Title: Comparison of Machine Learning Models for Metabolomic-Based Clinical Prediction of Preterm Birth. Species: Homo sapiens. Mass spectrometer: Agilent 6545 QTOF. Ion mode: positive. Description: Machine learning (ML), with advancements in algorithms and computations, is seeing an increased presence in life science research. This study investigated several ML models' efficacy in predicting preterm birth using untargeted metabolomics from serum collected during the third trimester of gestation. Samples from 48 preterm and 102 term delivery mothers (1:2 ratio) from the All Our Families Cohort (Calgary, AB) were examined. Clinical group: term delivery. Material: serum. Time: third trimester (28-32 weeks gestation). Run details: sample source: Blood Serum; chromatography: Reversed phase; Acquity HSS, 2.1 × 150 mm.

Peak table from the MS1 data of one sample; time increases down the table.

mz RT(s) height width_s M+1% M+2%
176.549 78 8.4e2 6 - -
139.075 78 8.1e2 7 - -
162.017 78 6.1e2 10 - -
276.216 79 2.3e3 17 - -
244.994 79 2.2e3 12 - -
337.041 80 1.9e3 11 - -
261.094 80 1.0e3 9 - -
126.052 81 9.8e2 10 - -
233.099 81 7.1e2 9 - -
118.122 81 1.0e3 13 - -
114.025 81 6.2e2 17 - -
199.058 82 1.8e3 23 - -
200.090 83 6.0e2 9 - -
215.069 84 1.1e3 6 - -
154.085 84 9.7e2 13 - -
187.094 84 5.9e2 7 - -
134.107 84 1.3e3 7 - -
259.025 84 8.9e2 12 - -
94.018 84 6.6e2 13 - -
140.041 85 1.2e3 7 - -
104.039 85 5.9e2 14 - -
191.972 85 7.8e2 13 - -
131.929 86 5.5e2 35 - -
269.054 86 2.2e3 14 - -
112.530 86 1.5e3 15 - -
217.104 87 1.5e3 8 - -
137.019 87 7.6e2 14 - -
223.049 88 6.0e2 14 - -
85.498 88 6.0e2 14 - -
133.535 88 5.7e2 6 - -
86.518 88 3.2e3 13 - -
102.012 88 7.0e2 5 - -
311.064 88 6.4e2 5 - -
117.054 89 1.4e3 5 - -
219.018 89 1.1e3 5 - -
94.504 89 1.5e3 15 - -
246.106 90 9.1e2 7 - -
240.084 90 2.3e3 6 - -
81.009 90 6.3e2 18 - -
162.998 91 6.5e2 5 - -
154.047 91 4.0e3 13 - -
224.128 91 1.5e3 6 - -
211.069 91 8.1e2 6 - -
215.053 91 2.4e3 6 - -
249.028 91 8.2e2 5 - -
143.117 92 2.9e3 6 - -
228.084 92 1.2e3 6 - -
276.143 92 2.9e3 9 - -
269.087 92 1.4e3 7 - -
240.122 92 8.1e2 6 - -
186.149 92 6.7e2 9 - -
213.123 93 7.7e2 7 - -
176.030 93 6.4e2 6 - -
215.089 93 1.2e3 8 - -
196.096 93 1.4e3 6 - -
327.095 93 1.0e3 5 - -
295.158 93 8.9e2 10 - -
316.135 94 1.4e3 7 - -
250.105 94 1.4e3 4 - -
191.023 94 7.9e2 6 - -
282.190 94 7.4e2 5 - -
269.185 94 6.7e2 6 - -
176.066 95 3.1e3 5 - -
154.084 95 1.6e3 6 - -
163.047 95 7.6e2 6 - -
152.032 95 6.2e2 8 - -
155.082 95 3.7e3 6 - -
128.070 95 1.6e3 7 - -
262.097 95 1.5e3 7 - -
280.091 95 8.6e2 7 - -
187.094 95 7.7e2 8 - -
109.076 96 8.8e2 6 - -
365.140 96 7.5e2 8 - -
327.190 96 7.5e2 9 - -
138.052 98 2.2e3 6 - -
190.108 98 9.1e2 6 - -
98.060 99 1.8e3 5 - -
182.079 99 2.8e3 5 - -
155.118 100 8.3e2 5 - -
231.084 100 2.3e3 17 - -
251.136 101 1.1e3 6 - -
186.056 101 1.1e3 5 - -
90.948 101 5.4e2 113 - -
174.052 102 7.5e2 6 - -
203.089 103 3.7e3 7 - -
152.070 103 3.0e3 7 - -
225.123 103 2.3e3 6 - -
150.052 103 2.6e3 10 - -
153.066 103 2.4e3 7 - -
247.105 103 1.8e3 6 - -
204.123 103 8.2e2 7 - -
246.206 103 7.5e2 7 - -
66.004 104 1.7e3 52 - -
88.076 104 1.3e3 6 - -
193.997 104 1.1e3 56 - -
146.118 104 6.4e2 6 - -
165.063 104 6.4e2 6 - -
102.001 104 5.7e2 5 - -
96.044 104 8.5e2 5 - -
97.969 104 8.0e2 98 - -
200.128 105 1.2e3 6 - -
88.932 105 6.7e2 103 - -
216.055 105 7.7e2 6 - -
213.073 106 3.5e3 7 12 -
289.089 106 2.4e3 4 - -
201.073 106 2.9e3 14 - -
198.149 106 1.5e3 4 - -
175.059 106 1.3e3 4 - -
162.036 106 8.1e2 8 - -
166.047 106 5.7e2 11 - -
237.035 107 6.7e2 7 - -
179.079 107 6.4e2 8 - -
284.110 107 6.0e2 6 - -
132.044 107 1.3e3 6 - -
72.937 107 1.5e3 131 - -
131.002 108 2.2e3 20 - -
133.051 108 1.1e3 6 - -
97.065 108 7.0e2 8 - -
166.018 108 6.3e2 5 - -
109.023 108 7.3e2 6 - -
115.075 108 1.8e3 7 - -
124.991 108 1.6e3 5 - -
97.991 108 6.6e2 5 - -
155.049 109 6.7e2 6 - -
258.117 109 6.4e2 6 - -
299.107 109 5.5e2 5 - -
293.090 110 1.1e3 5 - -
303.036 110 6.1e2 10 - -
203.139 111 2.1e3 6 - -
95.026 111 4.3e3 6 - -
168.123 111 1.3e3 6 - -
189.052 111 1.4e3 7 - -
141.049 112 1.4e3 7 - -
236.052 112 7.1e2 7 - -
252.039 112 5.6e2 7 - -
89.060 112 7.0e2 7 - -
170.070 112 6.1e2 4 - -
103.086 113 1.4e3 7 - -
125.068 113 1.6e3 5 - -
157.047 114 1.7e3 5 - -
187.057 114 1.2e3 7 - -
133.033 114 6.5e2 5 - -
217.097 115 1.6e3 13 - -
116.016 115 7.7e2 7 - -
341.117 115 5.6e2 6 - -
210.074 116 1.2e3 8 - -
171.020 117 1.7e3 6 - -
196.094 117 1.6e3 6 - -
293.147 117 1.6e3 6 - -
147.002 117 2.3e3 8 - -
223.105 117 1.6e3 6 - -
100.076 117 1.5e3 10 - -
235.034 117 1.2e3 2 - -
269.185 117 1.0e3 6 - -
275.109 117 7.1e2 8 - -
219.017 117 6.1e2 9 - -
141.072 117 1.1e3 9 - -
90.091 117 8.5e2 11 - -
138.053 117 7.5e2 7 - -
114.025 118 6.1e2 9 - -
113.523 118 3.0e3 8 - -
242.011 118 6.6e2 7 - -
139.536 118 5.9e2 6 - -
331.069 118 5.4e2 5 - -
277.059 119 1.6e3 7 - -
116.070 119 1.1e3 7 - -
231.017 119 1.0e3 8 - -
231.084 119 2.9e3 8 - -
217.038 119 1.0e3 8 - -
93.010 119 9.9e2 6 - -
166.039 119 2.1e3 5 15 -
124.991 119 1.4e3 8 - -
359.067 119 1.3e3 4 - -
273.094 119 9.0e2 11 - -
145.034 119 8.2e2 13 - -
181.058 119 7.7e2 7 - -
290.092 119 7.2e2 6 - -
246.206 119 6.0e2 7 - -
184.094 120 7.7e2 12 - -
162.058 120 6.8e2 5 - -
225.073 120 5.7e2 8 - -
166.018 120 5.4e2 8 - -
204.123 120 1.5e3 7 - -
168.035 120 9.3e2 8 - -
182.079 121 7.9e2 9 - -
247.072 121 3.0e3 6 11 -
183.063 122 7.8e2 9 - -
200.128 122 5.7e2 10 - -
234.133 123 1.6e3 13 - -
217.154 124 2.1e3 11 - -
239.077 124 8.1e2 7 - -
246.133 124 1.5e3 10 - -
195.063 124 7.7e2 7 - -
253.118 124 5.8e2 7 - -
88.075 124 1.4e3 7 - -
144.048 126 2.2e3 4 - -
262.128 126 8.0e2 10 - -
181.133 126 7.5e2 7 - -
199.058 127 3.7e3 8 - -
189.043 127 1.6e3 5 - -
272.135 127 6.3e2 6 - -
127.073 128 1.2e3 6 - -
158.027 128 6.3e2 4 - -
122.096 129 1.1e3 11 - -
198.074 129 3.6e3 7 - -
157.084 129 2.3e3 8 - -
156.026 129 1.9e3 5 - -
215.089 129 1.3e3 12 - -
156.063 130 1.4e3 7 - -
166.047 130 5.6e2 14 - -
187.094 131 2.5e3 6 12 -
191.079 131 2.4e3 9 - -
242.100 131 7.8e2 6 - -
163.034 132 6.0e2 6 - -
227.052 132 6.2e2 7 - -
247.049 133 2.3e3 7 - -
186.074 133 5.7e2 8 - -
101.060 133 1.1e3 7 - -
299.047 133 9.3e2 5 - -
155.001 134 3.1e3 6 - -
124.028 134 2.8e3 7 - -
277.065 134 8.4e2 6 - -
105.935 134 6.0e2 115 - -
240.084 134 7.8e2 9 - -
212.000 134 6.7e2 6 - -
289.125 134 5.5e2 9 - -
139.036 134 2.6e3 9 - -
99.044 134 2.1e3 7 - -
190.105 135 1.4e3 8 - -
203.089 135 8.6e2 15 - -
124.076 135 6.8e2 8 - -
164.920 135 6.4e2 37 - -
263.020 135 5.6e2 7 - -
98.518 135 1.6e3 6 - -
157.047 135 1.8e3 7 - -
320.095 136 7.9e2 8 - -
193.045 137 1.1e3 7 - -
113.060 137 1.1e3 6 - -
204.123 137 8.3e2 7 - -
168.065 137 8.3e2 9 - -
228.066 137 6.2e2 8 - -
176.068 137 5.3e2 7 - -
190.047 138 6.0e2 7 - -
216.196 139 5.4e2 11 - -
247.128 139 6.5e2 8 - -
228.969 139 5.8e2 49 - -
213.073 140 3.4e3 11 12 -
152.069 140 1.9e3 14 - -
90.008 140 7.9e2 36 - -
156.063 142 3.6e3 7 - -
237.110 142 7.3e2 7 - -
149.020 142 6.3e2 9 - -
141.958 143 4.0e3 121 - -
155.068 143 9.2e2 8 - -
182.985 144 1.1e3 117 - -
164.032 144 7.8e2 7 - -
130.086 145 4.3e3 10 - -
229.104 145 6.6e2 14 - -
111.091 146 1.7e3 6 - -
157.096 146 3.1e3 4 - -
202.144 148 2.3e3 7 10 -
141.052 148 7.0e2 6 - -
158.087 148 5.8e2 7 - -
209.092 148 3.4e3 7 17 -
136.075 148 9.7e2 7 - -
201.073 149 1.1e3 9 - -
217.098 149 8.1e2 7 - -
188.097 149 7.0e2 7 - -
203.023 149 6.4e2 6 - -
215.053 149 4.3e3 12 8 -
234.133 149 2.5e3 10 11 -
227.186 149 9.7e2 11 - -
260.149 149 9.7e2 14 - -
216.123 150 1.3e3 7 - -
168.063 151 8.6e2 10 - -
275.109 151 6.3e2 22 - -
136.526 151 6.8e2 11 - -
226.104 152 6.7e2 10 - -
172.096 152 9.8e2 13 - -
189.073 152 5.4e2 11 - -
283.165 153 9.3e2 18 - -
210.050 153 2.0e3 7 - -
77.039 153 1.5e3 7 - -
107.049 153 3.6e3 7 - -
104.057 153 2.5e3 7 - -
243.083 153 1.3e3 12 - -
282.120 153 6.8e2 6 - -
102.046 153 6.7e2 7 - -
91.054 154 1.8e3 7 - -
471.230 154 9.4e2 7 - -
239.089 154 8.8e2 8 - -
105.069 154 7.6e2 7 - -
131.049 154 3.6e3 7 - -
93.070 154 9.8e2 7 - -
250.038 154 7.0e2 5 - -
119.072 154 6.1e2 7 - -
149.059 154 2.8e3 7 - -
188.068 154 2.3e3 6 - -
279.131 154 5.4e2 8 - -
225.123 155 3.0e3 11 12 -
247.105 156 9.8e2 13 - -
98.060 156 7.1e2 7 - -
87.081 156 1.2e3 6 - -
92.536 157 1.5e3 6 - -
306.150 157 1.2e3 37 - -
175.107 157 1.0e3 9 - -
328.138 157 1.0e3 20 - -
189.043 157 2.6e3 6 - -
118.046 157 1.6e3 6 - -
265.154 157 5.6e2 5 - -
262.083 158 5.5e2 12 - -
193.045 159 1.1e3 7 - -
233.033 159 5.9e2 8 - -
227.089 159 3.7e3 18 12 -
113.060 159 9.6e2 8 - -
167.068 159 5.6e2 16 - -
90.028 159 7.0e2 7 - -
184.028 160 7.5e2 6 - -
221.126 160 5.8e2 5 - -
199.058 160 2.5e3 10 - -
187.057 160 1.3e3 7 - -
191.068 161 1.4e3 7 - -
237.107 161 8.2e2 6 - -
240.101 162 6.3e2 12 - -
158.118 162 2.3e3 5 - -
114.091 162 1.3e3 8 - -
125.071 163 3.8e3 5 7 -
90.091 163 2.3e3 8 - -
285.178 163 1.6e3 5 - -
215.125 163 9.3e2 6 - -
186.956 163 7.8e2 70 - -
261.059 163 5.5e2 8 - -
204.123 163 7.8e2 6 - -
169.084 164 1.4e3 9 - -
180.101 165 7.0e2 5 - -
170.081 165 5.6e2 10 - -
190.143 165 5.5e2 6 - -
94.504 165 5.5e2 25 - -
186.074 166 1.4e3 5 - -
187.094 166 1.1e3 6 - -
139.075 167 2.4e3 5 - -
146.041 167 1.2e3 7 - -
217.104 167 6.2e2 16 - -
125.060 167 2.0e3 5 - -
120.531 167 1.8e3 6 - -
195.063 167 1.2e3 5 - -
97.065 167 8.4e2 6 - -
100.017 167 5.9e2 5 - -
165.052 167 7.7e2 4 - -
326.243 167 6.4e2 5 - -
139.006 167 5.8e2 7 - -
279.131 168 6.7e2 8 - -
164.068 169 1.2e3 7 - -
239.089 169 9.4e2 7 - -
185.042 169 1.4e3 6 - -
334.173 169 1.3e3 6 - -
224.126 169 8.6e2 6 - -
321.141 170 2.8e3 6 15 -
123.092 170 1.1e3 29 - -
269.149 170 9.1e2 7 - -
147.052 170 8.7e2 8 - -
205.095 170 7.2e2 7 - -
307.162 170 1.6e3 6 - -
299.159 170 9.1e2 6 - -
240.084 170 8.2e2 8 - -
216.123 171 3.6e3 4 14 -
185.078 171 2.7e3 6 - -
182.079 171 1.1e3 8 - -
320.157 172 1.3e3 6 - -
281.116 172 6.1e2 8 - -
197.078 172 1.1e3 6 - -
130.065 172 5.4e2 13 - -
171.063 173 3.3e3 5 - -
229.069 173 2.8e3 5 - -
132.004 173 2.7e3 105 - -
224.090 173 1.4e3 8 - -
207.088 173 1.2e3 5 - -
217.087 173 9.1e2 3 - -
125.986 173 3.7e3 112 - -
245.099 173 1.9e3 7 - -
167.067 174 1.9e3 5 - -
81.520 174 1.7e3 43 - -
215.089 174 8.8e2 7 - -
200.071 174 1.4e3 4 - -
212.128 174 9.3e2 12 - -
191.092 174 6.0e2 5 - -
302.147 175 1.1e3 6 - -
315.190 175 5.5e2 5 - -
229.104 175 2.6e3 32 12 -
244.154 175 1.3e3 3 - -
319.138 175 5.6e2 5 - -
68.993 175 2.6e3 241 - -
209.078 176 1.2e3 5 - -
227.126 176 7.4e2 4 - -
126.091 176 5.5e2 5 - -
102.091 177 2.3e3 5 - -
222.079 177 5.8e2 4 - -
268.154 177 5.4e2 6 - -
172.133 177 6.8e2 4 - -
219.053 177 3.0e3 4 - -
